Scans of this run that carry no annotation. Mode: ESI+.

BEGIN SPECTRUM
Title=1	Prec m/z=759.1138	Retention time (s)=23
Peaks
(121.0649,327)
(138.0905,188)
(622.0297,1000)
(623.0312,163)
END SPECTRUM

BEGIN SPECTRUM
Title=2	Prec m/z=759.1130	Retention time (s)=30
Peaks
(121.0641,334)
(138.0918,151)
(622.0280,1000)
(623.0321,143)
END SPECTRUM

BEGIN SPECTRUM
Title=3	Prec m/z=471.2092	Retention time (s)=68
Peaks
(132.0659,133)
(195.0774,865)
(196.0801,112)
(223.0716,1000)
(224.0747,233)
(294.1450,70)
(322.1375,51)
END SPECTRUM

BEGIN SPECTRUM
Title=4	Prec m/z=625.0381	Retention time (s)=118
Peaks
(477.9904,45)
(540.0062,118)
(558.0182,41)
(622.0289,1000)
(623.0322,175)
END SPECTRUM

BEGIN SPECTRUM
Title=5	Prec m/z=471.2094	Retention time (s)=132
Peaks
(114.0552,41)
(132.0662,138)
(149.0715,44)
(195.0767,673)
(196.0811,87)
(223.0708,1000)
(224.0733,104)
(232.1508,40)
(294.1451,101)
(322.1386,72)
END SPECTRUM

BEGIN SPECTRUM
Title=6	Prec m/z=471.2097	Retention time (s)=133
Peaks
(122.0605,66)
(132.0647,120)
(136.0772,46)
(161.0691,55)
(195.0761,650)
(196.0853,47)
(223.0722,1000)
(224.0734,102)
(232.1388,54)
(294.1439,152)
(322.1372,121)
END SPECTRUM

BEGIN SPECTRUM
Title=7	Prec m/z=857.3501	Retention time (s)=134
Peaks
(173.0935,169)
(174.0938,51)
(186.0780,64)
(201.0873,183)
(204.0861,65)
(215.1020,95)
(231.1331,832)
(232.1364,144)
(314.1346,66)
(333.1284,284)
(334.1275,57)
(344.1826,219)
(366.1342,66)
(431.2112,343)
(432.2165,59)
(446.1722,51)
(465.1687,68)
(466.1654,53)
(473.2246,107)
(476.2307,227)
(477.2213,88)
(563.2561,1000)
(564.2546,205)
(587.2553,64)
(605.2650,478)
(608.2691,109)
(641.2603,59)
(677.2935,63)
(695.2976,637)
(696.3029,301)
(697.3033,65)
(725.3127,75)
(737.2903,91)
(857.3536,489)
END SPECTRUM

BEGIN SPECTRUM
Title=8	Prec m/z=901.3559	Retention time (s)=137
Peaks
(133.0487,67)
(136.0782,82)
(168.0668,114)
(233.1294,454)
(245.1140,449)
(246.1163,63)
(261.1232,572)
(262.1305,77)
(275.1364,78)
(303.1339,199)
(342.1651,335)
(343.1716,67)
(366.1378,62)
(374.1708,60)
(377.1552,453)
(378.1601,82)
(474.2105,286)
(475.2187,69)
(505.2290,1000)
(506.2301,301)
(509.1946,210)
(547.2388,448)
(548.2438,123)
(601.2496,63)
(637.2700,938)
(638.2773,201)
(639.2773,78)
(641.2447,214)
(642.2448,95)
(679.2792,285)
(680.2846,102)
(769.3085,418)
(770.3130,163)
(811.3240,207)
(812.3323,132)
(901.3567,960)
END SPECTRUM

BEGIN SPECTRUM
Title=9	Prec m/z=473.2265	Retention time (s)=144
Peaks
(116.0708,145)
(195.0765,565)
(196.0815,46)
(223.0709,1000)
(224.0740,114)
(294.1450,78)
(322.1406,72)
END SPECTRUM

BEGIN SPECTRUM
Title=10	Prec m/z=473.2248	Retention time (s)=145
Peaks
(116.0703,155)
(195.0763,625)
(196.0788,103)
(213.0858,46)
(223.0713,1000)
(224.0747,119)
(294.1456,127)
(322.1405,75)
END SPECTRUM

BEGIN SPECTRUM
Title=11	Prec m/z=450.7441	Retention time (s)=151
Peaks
(116.0708,114)
(195.0764,724)
(223.0713,1000)
(294.1445,93)
(322.1393,65)
END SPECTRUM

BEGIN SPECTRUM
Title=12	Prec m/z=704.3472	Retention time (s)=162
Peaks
(86.0605,145)
(128.0696,44)
(173.0918,136)
(185.1282,60)
(187.1089,56)
(199.1043,48)
(201.0853,94)
(227.1036,41)
(249.1263,46)
(295.1292,515)
(296.1342,58)
(310.1781,87)
(312.1920,62)
(343.2024,106)
(344.1873,44)
(408.1767,1000)
(409.1803,260)
(409.2494,70)
(467.7544,41)
(476.2656,54)
(495.2108,155)
(496.2131,54)
(496.2803,91)
(497.2812,48)
(533.2908,54)
(623.3232,163)
(623.8224,143)
(624.3654,61)
(644.0113,67)
(652.3755,53)
END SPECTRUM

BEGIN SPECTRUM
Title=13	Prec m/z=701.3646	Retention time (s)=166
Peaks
(70.0657,102)
(129.1031,586)
(131.0797,130)
(157.0952,89)
(159.0772,102)
(169.1336,707)
(170.1337,95)
(185.0941,77)
(197.1292,539)
(201.1236,92)
(203.1024,1000)
(204.1050,109)
(212.1029,73)
(230.1149,100)
(230.1518,172)
(238.1185,176)
(256.1304,169)
(280.1681,158)
(286.1373,82)
(287.1372,183)
(295.1267,204)
(298.1764,274)
(315.2004,79)
(331.1991,232)
(355.1960,107)
(386.2066,139)
(408.1784,194)
(460.2479,77)
(470.2269,91)
(483.2596,86)
(488.2432,94)
(533.2933,81)
(622.3275,559)
(622.8305,369)
(623.3286,254)
(692.8619,87)
END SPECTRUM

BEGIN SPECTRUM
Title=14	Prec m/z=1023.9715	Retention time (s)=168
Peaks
(295.1263,130)
(296.1321,41)
(408.1775,1000)
(409.1794,192)
(495.2038,108)
(751.4368,63)
(838.4722,62)
(861.4185,306)
(861.9172,305)
(862.4177,171)
(862.9246,75)
(884.3637,61)
(942.4465,185)
(942.9450,267)
(943.4518,121)
(943.9454,72)
(1023.9718,102)
END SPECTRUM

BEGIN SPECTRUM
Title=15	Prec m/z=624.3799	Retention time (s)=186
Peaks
(203.1029,52)
(300.1557,107)
(397.2079,172)
(398.2106,41)
(540.0055,109)
(622.0286,1000)
END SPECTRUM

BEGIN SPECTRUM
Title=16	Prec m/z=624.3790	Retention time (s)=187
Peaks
(203.1029,42)
(300.1560,103)
(397.2083,171)
(477.9895,48)
(540.0063,117)
(622.0291,1000)
END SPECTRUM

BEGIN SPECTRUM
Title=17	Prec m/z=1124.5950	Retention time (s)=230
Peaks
(173.0927,175)
(189.0872,210)
(214.1193,119)
(215.1394,593)
(216.1428,85)
(217.1205,78)
(388.1405,66)
(424.2444,124)
(425.2769,485)
(426.2766,125)
(487.2161,126)
(488.2155,66)
(524.3475,116)
(567.2151,132)
(582.2672,66)
(584.2328,147)
(601.2592,119)
(628.3290,199)
(629.3343,224)
(638.3848,105)
(639.3840,71)
(665.3008,121)
(666.2719,117)
(672.3353,161)
(682.3157,72)
(683.2988,486)
(684.3012,237)
(700.3278,911)
(701.3293,342)
(797.3810,75)
(910.4692,383)
(911.4607,162)
(912.4578,118)
(1120.5690,108)
(1121.5634,171)
(1124.5979,1000)
END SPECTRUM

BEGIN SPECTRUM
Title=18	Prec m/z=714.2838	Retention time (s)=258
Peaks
(136.0722,16)
(183.1534,11)
(186.0878,21)
(199.1797,15)
(243.1075,53)
(245.1848,16)
(301.1407,11)
(339.1612,14)
(353.2447,12)
(356.1877,13)
(357.1890,15)
(411.2551,34)
(412.2535,26)
(469.2923,21)
(478.2612,13)
(518.2581,14)
(520.2700,12)
(534.2198,26)
(535.2280,12)
(536.2642,107)
(537.2692,31)
(552.2338,71)
(553.1929,11)
(553.2387,44)
(556.2488,15)
(573.3056,37)
(698.3157,130)
(699.3287,48)
(700.3191,21)
(714.2838,1000)
END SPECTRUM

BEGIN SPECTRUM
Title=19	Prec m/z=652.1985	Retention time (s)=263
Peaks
(107.0830,32)
(142.9406,29)
(451.0914,28)
(492.1241,46)
(593.1884,108)
(594.1831,34)
(622.0333,27)
(650.1956,60)
(652.1965,1000)
END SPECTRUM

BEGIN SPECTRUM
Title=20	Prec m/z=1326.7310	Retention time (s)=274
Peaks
(201.1210,61)
(228.1360,40)
(284.1383,153)
(312.1529,44)
(330.1663,86)
(383.2070,172)
(384.2094,57)
(415.2534,58)
(443.2484,234)
(444.2547,90)
(457.2679,68)
(464.2752,41)
(488.2664,66)
(511.2679,145)
(512.2779,48)
(528.3474,59)
(556.3377,126)
(640.3083,139)
(641.3037,66)
(753.3945,47)
(771.4045,1000)
(772.4116,416)
(773.4272,76)
(825.4449,40)
(839.4601,50)
(938.5388,98)
(939.5519,53)
(1326.7272,355)
END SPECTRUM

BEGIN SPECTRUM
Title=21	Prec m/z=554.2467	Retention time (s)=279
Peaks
(187.1477,11)
(230.1562,16)
(267.1101,12)
(333.1288,14)
(395.2574,17)
(396.2683,11)
(467.2984,11)
(484.2537,12)
(485.2624,12)
(500.2217,29)
(502.2581,19)
(518.2121,12)
(518.2487,12)
(519.2386,12)
(520.2663,18)
(536.2401,127)
(537.2395,37)
(538.2407,17)
(551.3436,20)
(552.2349,32)
(552.3348,22)
(554.2466,1000)
END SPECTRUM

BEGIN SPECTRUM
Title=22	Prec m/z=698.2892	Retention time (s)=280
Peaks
(109.0214,13)
(127.0358,13)
(169.0506,17)
(354.2629,13)
(518.2314,28)
(519.2345,15)
(536.2391,96)
(537.2379,23)
(538.2429,13)
(589.2672,15)
(640.1901,14)
(698.2892,1000)
END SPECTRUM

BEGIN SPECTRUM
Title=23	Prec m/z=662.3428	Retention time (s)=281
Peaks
(126.0218,101)
(208.0625,73)
(337.2533,196)
(462.2682,1000)
(463.2675,288)
(464.2666,127)
(480.2735,195)
(481.2801,44)
(538.2515,48)
END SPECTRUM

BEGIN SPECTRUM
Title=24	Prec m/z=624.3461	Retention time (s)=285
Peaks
(477.9890,46)
(540.0066,103)
(622.0287,1000)
END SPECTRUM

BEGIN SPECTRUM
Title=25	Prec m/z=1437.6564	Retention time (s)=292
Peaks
(109.0274,311)
(127.0399,129)
(157.0485,84)
(163.0597,52)
(169.0498,1000)
(170.0547,64)
(175.0591,100)
(229.0732,332)
(230.0733,82)
(289.0924,271)
(290.0916,78)
(463.1437,203)
(464.1458,44)
END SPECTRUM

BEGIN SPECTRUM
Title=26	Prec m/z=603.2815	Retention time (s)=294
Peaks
(99.9866,51)
(148.0059,98)
(148.0761,372)
(166.0870,1000)
(167.0890,152)
(180.1019,659)
(181.1031,127)
(255.1131,126)
(271.1442,135)
(272.1467,64)
(285.1241,167)
(287.1371,52)
(289.1520,78)
(299.1388,77)
(301.1156,171)
(301.1562,262)
(302.1605,63)
(345.1533,54)
(357.1478,129)
(466.1950,51)
(476.2110,81)
(480.2112,79)
(486.2726,51)
(504.2569,67)
(505.2770,53)
(521.3640,57)
(524.2726,69)
END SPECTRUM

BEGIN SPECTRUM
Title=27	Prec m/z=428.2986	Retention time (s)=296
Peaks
(119.0849,52)
(121.0999,50)
(142.0709,59)
(144.1026,59)
(159.1190,50)
(165.1256,55)
(187.1446,54)
(193.1247,57)
(209.1172,1000)
(210.1208,79)
(223.1400,48)
(261.1895,43)
(337.2531,46)
(355.2624,195)
(367.1353,98)
(373.2740,84)
(426.2771,67)
(428.2954,84)
END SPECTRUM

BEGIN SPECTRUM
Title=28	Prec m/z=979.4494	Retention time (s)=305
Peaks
(163.0572,46)
(203.0158,163)
(205.1983,41)
(361.0362,935)
(362.0402,185)
(363.0424,61)
(377.0319,110)
(379.0447,144)
(439.3568,66)
(440.3614,72)
(623.3895,74)
(641.4078,200)
(642.3999,48)
(817.4105,45)
(857.4261,54)
(859.4338,47)
(860.4369,42)
(977.4377,394)
(979.4583,1000)
END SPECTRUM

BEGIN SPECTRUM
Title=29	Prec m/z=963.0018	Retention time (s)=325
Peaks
(129.0543,89)
(145.0514,80)
(147.0657,130)
(149.1344,58)
(177.1623,47)
(203.1839,72)
(229.1999,49)
(233.1918,69)
(331.1014,147)
(379.0840,46)
(423.3584,291)
(441.3762,236)
(445.1354,83)
(489.1178,53)
(491.2391,74)
(491.7564,53)
(500.2462,59)
(500.7347,60)
(507.1328,1000)
(508.1365,189)
(634.3290,53)
(720.4316,55)
(733.2956,64)
(835.4307,59)
(889.9673,93)
END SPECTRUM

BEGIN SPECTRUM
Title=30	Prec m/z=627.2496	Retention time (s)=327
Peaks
(180.0998,159)
(293.2106,50)
(301.1595,79)
(327.1024,803)
(327.1701,50)
(328.1033,245)
(329.1160,92)
(333.9509,57)
(339.0988,72)
(341.1171,75)
(345.1122,1000)
(346.1193,71)
(347.1255,133)
(351.9673,46)
(357.1146,240)
(359.1202,46)
(363.1236,568)
(364.1251,146)
(365.1388,148)
(375.1212,64)
(383.1331,84)
(399.1211,94)
(400.1190,65)
(401.1392,189)
(448.1561,83)
(477.9928,61)
(504.1798,251)
(505.1829,45)
(506.1956,417)
(507.2004,93)
(508.2137,60)
(522.1846,50)
(542.0040,115)
(624.0336,845)
(625.0311,132)
(627.2449,701)
END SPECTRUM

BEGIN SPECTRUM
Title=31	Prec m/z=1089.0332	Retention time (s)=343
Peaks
(85.0303,108)
(127.0403,512)
(145.0512,182)
(299.0770,129)
(331.1036,196)
(405.3525,284)
(423.3600,444)
(424.3665,293)
(445.1483,141)
(507.1337,1000)
(508.1353,191)
(541.1122,131)
(963.4664,127)
(982.4719,150)
END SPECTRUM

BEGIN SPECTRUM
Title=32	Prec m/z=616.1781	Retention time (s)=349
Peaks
(248.9817,40)
(313.1558,112)
(331.9497,48)
(371.9628,35)
(393.9717,65)
(413.9730,50)
(415.9784,52)
(455.9928,60)
(475.9940,98)
(477.9980,61)
(540.0062,239)
(544.1379,30)
(555.1688,52)
(557.1658,405)
(558.0170,96)
(558.1677,109)
(559.1778,45)
(614.1865,76)
(616.1766,1000)
END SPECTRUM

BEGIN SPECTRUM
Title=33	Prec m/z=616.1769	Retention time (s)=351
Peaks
(189.1638,30)
(204.9741,32)
(245.9403,37)
(274.9328,38)
(287.2350,36)
(331.9525,90)
(349.9676,33)
(353.9495,33)
(354.9368,32)
(393.9702,68)
(405.3547,36)
(413.9816,45)
(415.9668,47)
(455.9841,77)
(475.9957,123)
(477.9875,236)
(540.0086,308)
(551.2480,35)
(555.1719,31)
(557.1660,357)
(558.0173,111)
(558.1653,129)
(559.1801,33)
(614.1802,99)
(616.1769,1000)
END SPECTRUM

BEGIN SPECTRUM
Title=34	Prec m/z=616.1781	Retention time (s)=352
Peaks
(97.0659,46)
(105.0677,49)
(203.1839,74)
(287.9492,103)
(289.9494,49)
(331.9505,62)
(351.9580,53)
(391.9721,49)
(393.9721,120)
(413.9708,64)
(415.9705,51)
(455.9910,88)
(457.9756,57)
(475.9922,126)
(477.9910,143)
(540.0057,452)
(557.1666,457)
(558.0161,217)
(558.1719,194)
(559.1720,51)
(614.1812,92)
(616.1768,1000)
END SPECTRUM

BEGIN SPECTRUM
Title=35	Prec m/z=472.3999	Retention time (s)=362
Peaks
(85.0285,192)
(104.1091,61)
(123.1178,54)
(135.1179,39)
(144.0985,80)
(184.0730,107)
(185.0774,76)
(241.1413,56)
(304.2642,76)
(305.2657,40)
(395.3172,38)
(413.2383,37)
(431.2415,73)
(449.2623,87)
(454.3824,46)
(470.3829,47)
(472.4001,1000)
END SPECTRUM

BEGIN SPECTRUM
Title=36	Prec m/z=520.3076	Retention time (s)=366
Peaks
(86.0976,48)
(104.1066,225)
(124.9992,69)
(184.0737,1000)
(185.0742,59)
(413.2369,49)
(431.2484,121)
(449.2539,135)
(467.2700,65)
(500.3126,42)
(518.3250,135)
END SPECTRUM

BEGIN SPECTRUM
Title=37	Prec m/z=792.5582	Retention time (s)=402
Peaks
(169.1333,269)
(197.1297,287)
(232.1305,51)
(254.1500,91)
(323.3047,112)
(329.1827,1000)
(330.1838,223)
(351.3011,239)
(352.3072,62)
(442.2642,54)
(464.3842,208)
(465.3878,110)
(561.4324,62)
(562.4426,53)
(632.5176,40)
(660.5131,93)
(661.5091,65)
(792.5667,106)
END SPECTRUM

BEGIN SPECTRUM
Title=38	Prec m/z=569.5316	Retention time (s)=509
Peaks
(95.0864,46)
(113.0780,52)
(123.0414,62)
(131.0890,77)
(184.8850,135)
(265.1039,47)
(284.2931,51)
(317.2492,72)
(318.2571,73)
(551.5182,145)
(552.5261,68)
(566.6171,62)
(569.5331,1000)
END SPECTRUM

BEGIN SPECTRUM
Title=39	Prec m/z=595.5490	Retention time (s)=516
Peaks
(95.0871,30)
(99.0615,59)
(101.0400,35)
(117.0703,27)
(121.0689,38)
(121.1000,39)
(123.0424,80)
(127.0918,27)
(129.0763,29)
(131.0876,44)
(137.0553,38)
(165.0527,40)
(184.8885,66)
(197.0812,35)
(209.0802,37)
(223.0936,27)
(237.1088,61)
(267.1220,36)
(307.1506,29)
(325.2629,39)
(327.2262,47)
(343.2700,56)
(577.5413,211)
(578.5401,210)
(579.5231,34)
(595.5490,1000)
END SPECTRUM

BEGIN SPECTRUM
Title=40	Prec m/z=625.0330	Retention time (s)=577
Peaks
(477.9890,48)
(540.0066,121)
(622.0281,1000)
(623.0321,154)
END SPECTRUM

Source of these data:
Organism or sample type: Acinonyx jubatus
Instrument: maXis
Preparation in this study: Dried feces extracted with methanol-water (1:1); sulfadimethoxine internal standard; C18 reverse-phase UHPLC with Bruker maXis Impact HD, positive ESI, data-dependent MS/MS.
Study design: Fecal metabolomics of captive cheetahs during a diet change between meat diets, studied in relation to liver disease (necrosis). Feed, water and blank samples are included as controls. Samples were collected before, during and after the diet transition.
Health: healthy
Method: C18 positive ESI maXis
Material: feces
Treatment: diet change to new meat diet
Time: DAY 21
Project: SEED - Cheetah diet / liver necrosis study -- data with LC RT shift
